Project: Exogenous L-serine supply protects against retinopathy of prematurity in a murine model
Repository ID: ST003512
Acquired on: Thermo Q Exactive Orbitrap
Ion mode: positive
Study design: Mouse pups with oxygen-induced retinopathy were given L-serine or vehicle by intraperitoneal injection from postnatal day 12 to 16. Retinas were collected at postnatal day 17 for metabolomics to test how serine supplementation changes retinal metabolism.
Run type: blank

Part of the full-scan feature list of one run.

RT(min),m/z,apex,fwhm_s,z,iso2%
0.22,320.242,6.9e3,23,-,-
0.22,213.184,6.6e3,11,-,-
0.22,151.111,6.1e3,10,-,-
0.22,236.909,5.8e3,8,-,-
0.22,550.628,5.6e3,13,-,-
0.24,303.216,2.0e4,94,-,-
0.24,153.091,1.4e4,18,-,-
0.24,111.081,1.2e4,20,-,-
0.24,185.153,1.0e4,27,-,-
0.24,147.055,1.0e4,159,-,-
0.24,188.128,7.1e3,13,-,-
0.24,125.096,6.8e3,15,-,-
0.26,228.232,3.3e4,88,1,-
0.26,140.010,7.2e3,44,-,-
0.26,219.899,5.9e3,8,-,-
0.28,146.947,1.8e4,16,-,-
0.28,97.065,1.7e4,27,-,-
0.28,107.086,1.0e4,63,-,-
0.28,213.159,8.5e3,75,-,-
0.28,228.195,7.5e3,15,-,-
0.28,229.143,6.9e3,16,-,-
0.28,200.073,6.9e3,30,-,-
0.28,538.161,6.8e3,15,-,-
0.28,173.080,6.5e3,18,-,-
0.28,227.200,6.3e3,19,-,-
0.28,140.070,6.3e3,24,-,-
0.28,174.112,6.2e3,15,-,-
0.28,244.092,5.9e3,52,-,-
0.28,388.341,5.9e3,27,-,-
0.28,164.136,5.8e3,22,-,-
0.28,193.143,5.7e3,14,-,-
0.30,145.013,3.0e4,14,-,-
0.30,74.108,1.5e4,14,-,-
0.30,217.106,1.4e4,18,-,-
0.30,415.211,6.8e3,16,-,-
0.30,78.337,6.4e3,20,-,-
0.30,180.159,5.6e3,16,-,-
0.33,107.071,1.5e4,145,-,-
0.33,350.073,8.7e3,21,-,-
0.37,187.126,1.9e4,133,-,-
0.37,284.330,1.3e4,161,-,-
0.37,304.247,9.7e3,153,-,-
0.37,204.043,7.8e3,150,-,-
0.37,351.070,6.8e3,66,-,-
0.37,420.318,6.1e3,20,-,-
0.37,198.185,6.1e3,38,-,-
0.37,123.117,5.8e3,23,-,-
0.37,212.164,5.6e3,30,-,-
0.39,225.195,6.2e3,18,-,-
0.42,114.128,2.3e4,23,-,-
0.42,331.063,2.1e4,85,-,-
0.42,114.114,7.2e3,121,-,-
0.42,183.101,6.9e3,28,-,-
0.42,664.456,6.6e3,69,-,-
0.42,105.070,6.5e3,30,-,-
0.44,194.153,3.2e4,197,-,-
0.44,239.148,1.0e4,159,-,-
0.44,247.166,9.0e3,18,-,-
0.44,150.026,7.3e3,68,-,-
0.44,142.050,6.6e3,16,-,-
0.44,679.598,6.4e3,21,-,-
0.44,259.117,6.1e3,54,-,-
0.46,144.951,3.8e4,22,-,-
0.46,213.073,7.2e3,12,-,-
0.48,151.098,5.2e4,5,-,-
0.48,156.076,4.9e4,5,-,-
0.48,115.087,4.8e4,5,-,-
0.48,116.082,4.7e4,5,-,-
0.48,141.077,4.7e4,5,-,-
0.48,103.087,4.5e4,7,-,-
0.48,144.077,4.4e4,9,-,-
0.48,155.092,4.3e4,5,-,-
0.48,131.081,3.6e4,5,-,-
0.48,139.098,3.5e4,7,-,-
0.48,103.050,3.4e4,5,-,-
0.48,142.061,3.2e4,5,-,-
0.48,129.066,3.1e4,5,-,-
0.48,142.097,2.9e4,5,-,-
0.48,181.108,2.4e4,11,-,-
0.48,145.097,2.2e4,7,-,-
0.48,115.050,2.1e4,7,-,-
0.48,180.087,1.2e4,11,-,-
0.48,147.076,1.1e4,7,-,-
0.48,73.065,8.5e3,56,-,-
0.48,113.046,6.1e3,7,-,-
0.48,180.113,5.9e3,9,-,-
0.50,292.070,7.7e3,104,-,-
0.50,533.442,6.6e3,63,-,-
0.50,159.157,5.6e3,12,-,-
0.53,265.003,1.2e4,80,-,-
0.53,225.042,7.4e3,89,-,-
0.53,189.040,6.2e3,15,-,-
0.55,206.024,1.1e4,52,-,-
0.55,113.054,8.7e3,67,-,-
0.55,368.424,7.1e3,26,-,-
0.55,228.195,6.3e3,12,-,-
0.55,121.011,5.7e3,8,-,-
0.57,145.014,3.2e4,5,-,-
0.57,78.337,6.6e3,15,-,-
0.57,279.231,6.2e3,24,-,-
0.57,193.122,5.8e3,9,-,-
0.59,128.953,5.6e3,16,-,-
0.61,315.300,8.1e3,68,-,-
0.61,133.031,5.7e3,12,-,-
0.64,240.997,6.4e3,26,-,-
0.64,235.169,6.3e3,27,-,-
0.64,271.226,5.7e3,9,-,-
0.66,474.893,1.3e4,157,-,-
0.66,473.319,6.7e3,38,-,-
0.66,311.257,6.4e3,21,-,-
0.66,316.284,6.2e3,47,-,-
0.66,395.919,6.1e3,17,-,-
0.66,127.075,5.9e3,36,-,-
0.68,156.149,7.3e3,52,-,-
0.70,751.565,6.2e3,14,-,-
0.70,550.628,5.9e3,36,-,-
0.72,181.071,1.2e4,12,-,-
0.72,205.108,9.0e3,25,-,-
0.72,185.103,8.5e3,17,-,-
0.72,178.097,8.2e3,37,-,-
0.72,113.046,7.6e3,29,-,-
0.72,194.092,6.4e3,34,-,-
0.75,144.951,3.4e4,8,-,-
0.75,350.077,8.7e3,93,-,-
0.75,214.252,7.8e3,27,-,-
0.75,282.051,5.9e3,16,-,-
0.77,170.154,8.7e3,161,-,-
0.77,244.190,7.1e3,156,-,-
0.77,84.428,6.8e3,20,-,-
0.77,638.571,6.6e3,34,-,-
0.79,251.046,6.2e3,36,-,-
0.79,293.067,5.8e3,20,-,-
0.81,105.954,5.0e4,11,-,-
0.81,104.107,2.1e4,133,-,-
0.81,154.086,9.2e3,161,-,-
0.81,111.081,8.5e3,33,-,-
0.81,339.289,7.2e3,20,-,-
0.81,125.096,6.7e3,36,-,-
0.81,369.351,6.4e3,61,-,-
0.84,169.133,7.0e3,109,-,-
0.84,71.061,5.8e3,15,-,-
0.86,200.058,5.7e3,43,-,-
0.88,127.075,6.9e3,68,-,-
0.90,283.044,7.3e3,80,-,-
0.90,591.495,6.7e3,55,-,-
0.90,189.002,6.1e3,12,-,-
0.90,173.080,6.0e3,10,-,-
0.90,133.062,5.7e3,13,-,-
0.92,146.947,1.7e4,21,-,-
0.92,388.341,7.1e3,13,-,-
0.92,121.032,6.1e3,58,-,-
0.92,68.050,5.9e3,13,-,-
0.92,84.064,5.8e3,8,-,-
0.95,105.954,5.2e4,9,-,-
0.95,144.950,3.7e4,16,-,-
0.95,120.048,1.3e4,164,-,-
0.95,372.318,1.1e4,157,-,-
0.95,252.996,6.7e3,37,-,-
0.97,69.034,1.1e4,60,-,-
0.99,263.081,6.6e3,61,-,-
1.03,151.098,4.1e4,13,-,-
1.03,176.093,1.5e4,45,-,-
1.03,96.081,6.2e3,40,-,-
1.05,198.987,1.6e4,154,-,-
1.05,147.012,1.6e4,82,-,-
1.05,111.080,9.8e3,7,-,-
1.05,124.112,8.4e3,7,-,-
1.05,420.318,6.4e3,16,-,-
1.08,257.954,1.8e4,160,-,-
1.08,324.146,1.3e4,161,-,-
1.08,368.424,7.0e3,123,-,-
1.10,145.014,3.6e4,4,-,-
1.10,231.047,8.4e3,149,-,-
1.10,144.102,8.0e3,121,-,-
1.12,515.412,9.5e3,109,-,-
1.12,415.211,8.5e3,43,-,-
1.12,135.117,7.9e3,123,-,-
1.12,184.112,7.9e3,68,-,-
1.12,140.010,6.1e3,18,-,-
1.14,187.004,2.0e4,10,-,-
1.14,205.108,1.1e4,20,-,-
1.14,171.087,1.1e4,10,-,-
1.14,124.039,9.3e3,157,-,-
1.14,113.082,8.7e3,12,-,-
1.14,111.075,6.4e3,13,-,-
1.14,88.435,5.8e3,64,-,-
1.14,132.055,5.7e3,9,-,-
1.14,130.097,5.7e3,14,-,-
1.19,586.540,7.4e3,7,-,-
1.19,279.231,6.2e3,32,-,-
1.19,221.713,5.9e3,14,-,-
1.19,189.036,5.7e3,19,-,-
1.21,145.013,3.7e4,9,-,-
1.21,235.060,2.1e4,162,-,-
1.21,721.644,9.2e3,90,-,-
1.21,151.011,6.7e3,24,-,-
1.21,388.341,6.3e3,37,-,-
1.21,128.953,6.0e3,25,-,-
1.21,343.131,5.9e3,12,-,-
1.23,209.153,9.1e3,67,-,-
1.23,181.122,5.9e3,21,-,-
1.25,172.042,8.4e3,91,-,-
1.25,124.112,6.6e3,12,-,-
1.25,214.252,6.6e3,16,-,-
1.27,283.011,7.4e3,153,-,-
1.29,144.951,3.5e4,23,-,-
1.29,78.337,7.3e3,93,-,-
1.29,212.164,6.4e3,23,-,-
1.32,129.066,5.1e4,6,-,-
1.32,100.040,5.0e4,6,-,-
1.32,145.097,4.9e4,7,-,-
1.32,99.067,4.9e4,6,-,-
1.32,126.103,4.9e4,6,-,-
1.32,158.092,4.8e4,6,-,-
1.32,169.108,4.4e4,8,-,-
1.32,84.045,4.4e4,83,-,-
1.32,183.087,4.2e4,8,-,-
1.32,99.092,4.2e4,6,-,-
1.32,193.108,4.1e4,7,-,-
1.32,181.108,4.0e4,6,-,-
1.32,171.087,3.9e4,6,-,-
1.32,143.081,3.8e4,8,-,-
1.32,138.102,3.7e4,6,-,-
1.32,197.103,3.7e4,7,-,-
1.32,72.045,3.6e4,6,-,-
1.32,100.087,3.6e4,7,-,-
1.32,127.061,3.4e4,6,-,-
1.32,124.051,3.4e4,6,-,-
1.32,194.103,3.4e4,7,-,-
1.32,195.087,3.4e4,6,-,-
1.32,168.076,3.3e4,7,-,-
1.32,141.066,3.3e4,7,-,-
1.32,165.077,3.2e4,7,-,-
1.32,150.102,3.1e4,7,-,-
1.32,164.093,3.1e4,6,-,-
1.32,182.092,2.9e4,6,-,-
1.32,172.071,2.9e4,7,-,-
1.32,139.061,2.8e4,6,-,-
1.32,133.061,2.8e4,7,-,-
1.32,139.086,2.8e4,7,-,-
1.32,129.102,2.7e4,6,-,-
1.32,206.103,2.4e4,8,-,-
1.32,178.108,2.4e4,10,-,-
1.32,128.045,2.4e4,6,-,-
1.32,184.108,2.4e4,7,-,-
1.32,71.061,2.2e4,6,-,-
1.32,155.081,2.2e4,6,-,-
1.32,164.081,2.0e4,7,-,-
1.32,176.093,2.0e4,7,-,-
1.32,177.113,1.9e4,12,-,-
1.32,191.092,1.8e4,8,-,-
1.32,154.061,1.8e4,7,-,-
1.32,139.050,1.7e4,7,-,-
1.32,180.113,1.7e4,7,-,-
1.32,141.102,1.6e4,15,-,-
1.32,153.065,1.3e4,11,-,-
1.32,177.077,1.3e4,12,-,-
1.32,178.097,1.2e4,10,-,-
1.32,196.107,1.2e4,10,-,-
1.32,194.092,7.9e3,8,-,-
1.32,166.072,7.8e3,17,-,-
1.32,208.108,6.3e3,11,-,-
1.32,173.081,5.7e3,20,-,-
1.34,145.014,3.5e4,12,-,-
1.37,224.048,6.4e3,54,-,-
1.41,105.070,7.3e3,15,-,-
1.41,282.051,5.9e3,11,-,-
1.41,181.122,5.8e3,7,-,-
1.43,274.273,5.8e3,20,-,-
1.46,74.085,1.1e4,20,-,-
1.46,323.001,1.0e4,150,-,-
1.46,78.337,5.7e3,9,-,-
1.48,105.954,5.2e4,18,-,-
1.48,420.331,3.1e4,174,1,-
1.48,157.170,1.3e4,162,-,-
1.48,97.992,1.2e4,154,-,-
1.48,174.160,8.1e3,84,-,-
1.48,179.106,7.1e3,11,-,-
1.48,216.035,6.3e3,28,-,-
1.48,263.081,5.6e3,9,-,-
1.50,145.014,3.0e4,5,-,-
1.50,591.496,7.0e3,9,-,-
1.50,107.086,6.7e3,21,-,-
1.50,390.963,6.6e3,49,-,-
1.50,196.884,6.5e3,29,-,-
1.50,151.111,6.0e3,16,-,-
1.50,259.117,5.9e3,34,-,-
1.50,276.107,5.7e3,40,-,-
1.52,144.950,3.6e4,13,-,-
1.52,146.947,1.7e4,13,-,-
1.52,663.453,1.5e4,162,1,-
1.52,106.053,1.2e4,150,-,-
1.52,69.034,9.9e3,95,-,-
1.52,342.974,7.3e3,149,-,-
1.52,200.128,7.3e3,93,-,-
1.52,392.959,7.0e3,8,-,-
1.52,93.070,6.4e3,16,-,-
1.52,252.125,6.2e3,8,-,-
1.54,307.027,5.2e4,147,-,-
1.54,224.987,1.6e4,155,-,-
1.54,447.346,1.1e4,157,-,-
1.54,121.011,9.2e3,55,-,-
1.54,191.073,7.9e3,146,-,-
1.54,244.092,7.0e3,94,-,-
1.54,293.068,6.4e3,55,-,-
1.54,584.524,5.7e3,17,-,-
1.57,144.951,3.4e4,14,-,-
1.57,190.057,2.1e4,155,-,-
1.57,221.897,1.2e4,112,-,-
1.57,638.571,7.3e3,57,-,-
1.57,274.931,6.4e3,75,-,-
1.59,145.013,3.7e4,8,-,-
1.59,156.961,7.8e3,147,-,-
1.59,258.270,7.1e3,20,-,-
1.59,124.112,6.7e3,16,-,-
1.61,103.087,5.1e4,5,-,-
1.61,193.108,4.9e4,5,-,-
1.61,165.077,4.9e4,5,-,-
1.61,124.051,4.8e4,5,-,-
1.61,181.108,4.8e4,5,-,-
1.61,126.103,4.6e4,5,-,-
1.61,158.092,4.5e4,5,-,-
1.61,89.035,4.4e4,5,-,-
1.61,138.102,4.2e4,5,-,-
1.61,168.113,4.1e4,5,-,-
1.61,139.061,4.1e4,5,-,-
1.61,195.087,3.9e4,5,-,-
1.61,134.071,3.9e4,5,-,-
1.61,129.066,3.8e4,5,-,-
1.61,197.103,3.7e4,7,-,-
1.61,145.097,3.6e4,5,-,-
1.61,148.087,3.6e4,5,-,-
1.61,127.050,3.6e4,5,-,-
1.61,115.050,3.6e4,5,-,-
1.61,139.086,3.5e4,5,-,-
1.61,141.066,3.4e4,5,-,-
1.61,164.093,3.4e4,5,-,-
1.61,127.061,3.3e4,11,-,-
1.61,150.102,3.3e4,5,-,-
1.61,168.076,3.2e4,8,-,-
1.61,184.108,3.1e4,5,-,-
1.61,111.067,3.0e4,5,-,-
1.61,143.081,3.0e4,7,-,-
1.61,164.082,2.8e4,5,-,-
1.61,175.097,2.7e4,5,-,-
1.61,129.102,2.6e4,5,-,-
1.61,161.082,2.6e4,8,-,-
1.61,176.093,2.3e4,4,-,-
1.61,206.103,2.3e4,11,-,-
1.61,205.108,2.3e4,8,-,-
1.61,133.062,2.2e4,9,-,-
1.61,87.092,2.0e4,5,-,-
1.61,154.061,2.0e4,9,-,-
1.61,120.056,1.7e4,12,-,-
1.61,85.051,1.3e4,5,-,-
1.61,171.112,7.7e3,32,-,-
1.61,152.107,6.5e3,24,-,-
1.61,76.040,6.3e3,16,-,-
1.61,169.097,6.2e3,9,-,-
1.63,214.252,6.5e3,27,-,-
1.63,133.031,6.4e3,16,-,-
1.63,121.101,5.8e3,40,-,-
1.66,177.127,5.8e3,24,-,-
1.68,258.975,1.2e4,153,-,-
1.68,326.843,8.0e3,117,-,-
1.68,209.153,7.6e3,30,-,-
1.68,183.101,6.7e3,46,-,-
1.68,160.096,6.2e3,20,-,-
1.72,147.977,1.1e4,161,-,-
1.72,179.063,6.1e3,20,-,-
1.74,252.126,6.0e3,12,-,-
1.77,123.040,1.1e4,150,-,-
1.77,390.963,6.3e3,61,-,-
1.79,144.951,3.8e4,21,-,-
1.79,240.000,1.3e4,146,-,-
1.79,750.562,1.2e4,160,-,-
1.79,252.997,6.1e3,29,-,-
1.79,135.101,6.0e3,33,-,-
1.79,196.884,5.7e3,45,-,-
1.81,195.087,5.2e4,5,-,-
1.81,194.103,5.2e4,12,-,-
1.81,139.086,5.1e4,5,-,-
1.81,158.092,5.1e4,5,-,-
1.81,164.082,4.9e4,5,-,-
1.81,127.050,4.8e4,5,-,-
1.81,139.061,4.7e4,5,-,-
1.81,141.066,4.7e4,5,-,-
1.81,99.092,4.6e4,5,-,-
1.81,111.067,4.5e4,5,-,-
1.81,168.076,4.3e4,5,-,-
1.81,177.113,4.3e4,12,-,-
1.81,178.108,4.3e4,11,-,-
1.81,150.066,4.3e4,5,-,-
1.81,182.092,4.2e4,7,-,-
1.81,145.097,4.2e4,5,-,-
1.81,143.081,4.1e4,5,-,-
1.81,100.087,4.1e4,8,-,-
1.81,89.035,3.9e4,12,-,-
1.81,91.051,3.9e4,7,-,-
1.81,184.108,3.8e4,5,-,-
